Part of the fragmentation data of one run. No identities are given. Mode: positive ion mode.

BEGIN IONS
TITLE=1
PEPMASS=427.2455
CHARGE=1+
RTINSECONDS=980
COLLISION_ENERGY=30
301.1422 999
189.0166 474
427.2484 339
127.1123 137
301.1749 107
171.0060 91
354.0611 87
315.1185 87
305.3071 84
302.1444 83
335.3105 78
57.0345 72
242.2798 68
END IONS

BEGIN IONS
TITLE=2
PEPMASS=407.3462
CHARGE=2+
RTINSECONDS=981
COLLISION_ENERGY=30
184.0738 999
264.2693 451
71.0864 93
57.0709 83
93.0373 75
92.1058 73
90.0288 70
256.0194 66
86.0967 66
766.4054 62
247.7836 59
387.2167 58
124.4072 56
213.1376 56
168.3346 55
149.0237 54
185.0762 53
160.2310 51
END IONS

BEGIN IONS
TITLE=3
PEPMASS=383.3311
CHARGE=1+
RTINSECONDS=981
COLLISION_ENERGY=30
383.3326 999
81.0705 173
241.7542 83
98.0352 82
207.2656 75
72.9168 71
112.9600 70
END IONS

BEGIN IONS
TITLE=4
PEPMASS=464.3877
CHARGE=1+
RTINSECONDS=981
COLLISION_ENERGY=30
59.0614 999
464.3882 716
99.9497 124
END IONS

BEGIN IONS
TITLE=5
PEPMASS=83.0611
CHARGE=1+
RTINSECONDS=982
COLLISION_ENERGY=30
83.0613 999
66.6642 443
56.8615 436
66.5166 420
63.3859 406
76.7255 401
END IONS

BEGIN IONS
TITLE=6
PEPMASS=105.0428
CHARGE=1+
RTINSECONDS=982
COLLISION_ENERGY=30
64.0166 999
60.0818 160
58.0659 118
END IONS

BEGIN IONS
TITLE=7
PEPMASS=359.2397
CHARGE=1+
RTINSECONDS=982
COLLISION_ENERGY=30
359.2393 999
166.8226 86
74.9298 85
55.9448 80
184.9240 79
END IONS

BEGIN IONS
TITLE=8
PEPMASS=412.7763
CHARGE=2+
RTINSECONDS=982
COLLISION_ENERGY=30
337.2049 999
319.1951 347
506.3600 338
86.0974 313
109.4845 305
507.3615 283
751.9228 277
310.5314 236
423.9716 212
214.9061 203
135.0815 185
137.5128 179
END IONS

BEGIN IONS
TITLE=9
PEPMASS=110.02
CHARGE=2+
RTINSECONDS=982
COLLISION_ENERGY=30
87.0048 999
96.0101 276
113.9642 214
131.9747 186
98.5128 158
87.5062 67
77.9994 41
86.0073 20
END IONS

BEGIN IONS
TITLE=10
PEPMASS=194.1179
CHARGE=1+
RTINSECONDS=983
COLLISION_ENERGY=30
194.1178 999
135.0443 444
58.0661 251
167.0700 145
177.1642 133
END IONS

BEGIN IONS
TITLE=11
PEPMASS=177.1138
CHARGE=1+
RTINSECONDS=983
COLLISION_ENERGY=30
118.0868 999
177.1133 551
136.0879 152
88.0221 119
81.9063 92
52.0783 90
172.9572 90
END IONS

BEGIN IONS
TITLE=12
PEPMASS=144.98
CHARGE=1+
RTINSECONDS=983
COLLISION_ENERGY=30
121.9666 999
62.9300 181
144.9828 115
59.0615 46
103.9560 31
END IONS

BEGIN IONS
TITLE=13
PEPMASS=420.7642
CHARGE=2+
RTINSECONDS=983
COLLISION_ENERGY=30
335.1673 999
506.3601 871
86.0970 520
507.3660 360
336.1687 238
333.1493 233
447.2860 183
502.3297 97
71.0863 95
163.0156 95
184.0730 94
497.6494 61
705.6534 57
72.8843 56
106.2705 55
450.4011 54
60.0846 53
590.3245 53
END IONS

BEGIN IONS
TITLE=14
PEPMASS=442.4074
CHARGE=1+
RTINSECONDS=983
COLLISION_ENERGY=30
424.3982 999
176.1463 389
158.1359 237
425.3997 155
93.0372 65
86.0973 41
335.1666 34
261.0943 21
71.0863 21
END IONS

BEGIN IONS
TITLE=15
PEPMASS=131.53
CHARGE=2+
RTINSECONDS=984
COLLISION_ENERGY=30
87.0047 999
97.0100 831
88.0048 566
99.5126 442
98.5126 287
98.0077 236
96.0100 217
108.5178 203
89.0025 157
100.5105 155
106.0152 100
133.9749 98
113.9641 96
87.5057 76
111.0210 73
115.9643 71
138.9800 63
109.5158 61
END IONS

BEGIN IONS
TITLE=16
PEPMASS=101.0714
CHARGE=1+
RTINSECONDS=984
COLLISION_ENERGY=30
60.0453 999
59.0614 456
END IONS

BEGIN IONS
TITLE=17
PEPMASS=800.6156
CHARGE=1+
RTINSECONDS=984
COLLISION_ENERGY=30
184.0736 999
86.0972 71
185.0772 34
125.0002 23
END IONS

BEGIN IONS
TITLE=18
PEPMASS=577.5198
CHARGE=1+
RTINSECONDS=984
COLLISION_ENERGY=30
95.0863 999
57.0708 982
81.0708 950
69.0706 800
83.0862 780
71.0864 694
67.0552 580
109.1015 566
85.1019 517
111.1169 213
55.0551 209
97.1017 193
123.1170 152
149.8461 136
135.1168 135
315.8547 130
198.0705 130
117.9557 127
END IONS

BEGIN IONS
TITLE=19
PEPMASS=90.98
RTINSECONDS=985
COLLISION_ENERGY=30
61.8157 999
72.9464 729
END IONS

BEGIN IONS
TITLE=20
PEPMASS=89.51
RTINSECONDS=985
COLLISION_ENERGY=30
72.0816 999
72.0452 280
52.0320 180
END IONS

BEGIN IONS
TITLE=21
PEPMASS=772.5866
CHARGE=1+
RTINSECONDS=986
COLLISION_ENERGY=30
184.0733 999
86.0970 72
185.0770 44
125.0002 30
END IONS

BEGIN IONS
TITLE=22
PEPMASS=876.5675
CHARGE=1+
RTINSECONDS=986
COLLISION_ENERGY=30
146.9822 999
625.5172 430
86.0972 367
603.5345 161
626.5186 131
749.5068 43
81.0708 34
604.5465 32
319.2961 24
504.1369 24
381.8811 24
184.0750 24
182.8789 22
67.0552 22
95.0863 21
203.2245 21
END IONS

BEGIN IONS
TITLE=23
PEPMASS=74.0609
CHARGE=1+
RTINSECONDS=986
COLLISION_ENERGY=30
74.0608 999
56.0505 489
57.0345 179
71.8451 30
57.0711 26
53.6561 22
51.0096 22
END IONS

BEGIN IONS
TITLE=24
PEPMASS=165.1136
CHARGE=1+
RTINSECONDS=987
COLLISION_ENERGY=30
124.0872 999
148.0869 439
107.0609 308
165.1138 276
125.0826 141
125.0721 100
83.0610 96
123.0923 22
149.0818 21
END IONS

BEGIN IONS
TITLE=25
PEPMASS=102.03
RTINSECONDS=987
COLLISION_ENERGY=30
60.0452 999
59.0614 442
61.0486 49
61.0403 33
END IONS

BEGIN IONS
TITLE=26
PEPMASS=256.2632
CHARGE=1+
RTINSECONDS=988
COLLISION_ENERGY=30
256.2640 999
140.0686 261
88.0766 112
55.8997 71
201.0685 63
107.9065 62
142.0005 58
END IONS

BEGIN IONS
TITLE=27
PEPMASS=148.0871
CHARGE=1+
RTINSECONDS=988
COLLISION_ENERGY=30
123.9648 999
148.0868 430
64.9281 192
84.0451 102
124.9678 50
105.9538 36
78.1127 26
END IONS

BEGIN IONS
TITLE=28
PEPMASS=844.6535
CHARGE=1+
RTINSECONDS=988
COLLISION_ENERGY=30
184.0737 999
86.0971 46
185.0774 23
END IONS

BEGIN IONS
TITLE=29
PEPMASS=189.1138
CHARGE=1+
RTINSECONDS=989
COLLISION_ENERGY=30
189.1146 999
148.0871 569
172.0876 216
107.0606 196
149.0233 138
173.0815 130
69.9072 123
END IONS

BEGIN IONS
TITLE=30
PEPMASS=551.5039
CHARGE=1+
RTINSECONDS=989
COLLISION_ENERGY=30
57.0708 999
71.0862 808
85.1019 565
95.0862 490
81.0709 424
109.1015 424
67.0550 212
83.0868 136
123.1177 117
115.0488 114
69.0709 108
152.9250 103
END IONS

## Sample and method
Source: Zea mays
MS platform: Thermo Q Exactive Orbitrap
Method: positive mode
Treatment: control temperature (normal day / normal night)
Time: 16 days after pollination
Material: Maize kernel
Sample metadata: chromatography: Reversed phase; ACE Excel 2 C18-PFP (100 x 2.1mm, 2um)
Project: 2014 Biotron Experiment Metabolites
Accession: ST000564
